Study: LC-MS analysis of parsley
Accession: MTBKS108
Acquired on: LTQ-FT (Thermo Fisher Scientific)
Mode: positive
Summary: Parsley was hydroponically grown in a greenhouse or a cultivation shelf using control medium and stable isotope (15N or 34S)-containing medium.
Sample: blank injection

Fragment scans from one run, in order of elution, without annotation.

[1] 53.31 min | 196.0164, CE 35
> 138.032(85)
> 139.100(17)
> 151.929(6)
> 154.897(100)
> 175.206(17)
> 177.054(6)
> 178.118(6)
> 184.027(10)

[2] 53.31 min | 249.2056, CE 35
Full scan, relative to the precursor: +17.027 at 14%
> 100.899(9)
> 116.954(11)
> 173.045(100)
> 175.105(15)
> 193.042(8)
> 207.877(7)
> 231.022(13)

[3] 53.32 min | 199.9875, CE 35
> 158.886(100)

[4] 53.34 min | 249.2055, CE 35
> 100.920(9)
> 114.949(34)
> 116.970(14)
> 132.909(5)
> 172.938(100)
> 174.963(16)
> 207.991(6)
> 231.185(12)

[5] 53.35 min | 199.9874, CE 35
> 158.904(100)

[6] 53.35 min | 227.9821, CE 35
> 186.929(100)
> 210.129(9)

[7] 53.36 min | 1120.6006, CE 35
> 750.768(41)
> 778.200(53)
> 789.924(43)
> 835.840(100)
> 842.166(19)
> 890.100(77)
> 990.470(15)
> 1027.747(29)
> 1085.507(55)
> 1103.176(18)
> 1112.571(82)

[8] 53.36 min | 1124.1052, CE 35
> 767.148(81)
> 881.210(26)
> 968.819(28)
> 991.223(96)
> 992.103(100)
> 1085.192(76)

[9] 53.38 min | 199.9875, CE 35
> 158.852(100)

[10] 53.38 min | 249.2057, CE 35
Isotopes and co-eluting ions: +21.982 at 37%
> 101.007(5)
> 114.975(28)
> 116.939(14)
> 172.971(100)
> 174.877(12)
> 207.914(5)
> 231.207(14)

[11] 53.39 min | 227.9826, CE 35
> 186.855(100)

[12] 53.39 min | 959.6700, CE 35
> 816.793(6)
> 852.898(24)
> 871.509(16)
> 896.265(84)
> 903.506(21)
> 906.510(5)
> 915.853(12)
> 920.640(9)
> 923.102(9)
> 927.484(8)
> 931.306(19)
> 941.751(100)
> 944.536(50)
